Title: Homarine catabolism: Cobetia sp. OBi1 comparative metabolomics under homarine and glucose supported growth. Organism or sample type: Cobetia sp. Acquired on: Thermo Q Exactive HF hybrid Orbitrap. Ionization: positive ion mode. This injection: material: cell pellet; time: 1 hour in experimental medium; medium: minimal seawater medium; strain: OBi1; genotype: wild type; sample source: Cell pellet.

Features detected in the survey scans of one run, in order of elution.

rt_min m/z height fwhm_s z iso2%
0.24 148.112 2.7e4 15 - -
0.24 403.026 2.6e4 64 - -
0.24 113.046 2.2e4 14 - -
0.24 428.276 2.2e4 54 - -
0.24 134.097 2.2e4 24 - -
0.24 286.117 2.1e4 19 - -
0.24 186.185 2.0e4 21 - -
0.24 164.136 1.4e4 13 - -
0.24 220.170 1.4e4 15 - -
0.24 207.018 1.4e4 78 - -
0.24 405.024 1.4e4 18 - -
0.24 432.035 1.1e4 67 - -
0.24 175.054 1.1e4 38 - -
0.24 77.039 1.0e4 8 - -
0.24 139.075 8.4e3 8 - -
0.24 167.107 8.3e3 5 - -
0.26 108.081 4.7e4 43 - -
0.26 69.045 3.9e4 26 - -
0.26 178.123 3.3e4 181 - -
0.26 140.143 2.7e4 16 - -
0.26 384.146 2.2e4 74 - -
0.26 272.143 2.1e4 11 - -
0.26 73.065 1.6e4 17 - -
0.26 228.233 1.2e4 27 - -
0.26 97.051 1.0e4 21 - -
0.26 319.055 9.8e3 60 - -
0.26 198.124 9.8e3 74 - -
0.26 192.175 8.7e3 5 - -
0.26 105.070 8.3e3 8 - -
0.28 708.512 3.6e4 138 - -
0.28 93.045 2.6e4 423 - -
0.28 179.064 2.3e4 38 - -
0.28 430.037 2.2e4 50 - -
0.28 130.065 2.1e4 33 - -
0.28 144.081 1.5e4 23 - -
0.28 388.212 1.4e4 106 - -
0.28 164.107 1.1e4 56 - -
0.28 318.228 8.1e3 11 - -
0.29 135.077 6.7e4 162 - -
0.29 172.153 1.8e4 26 - -
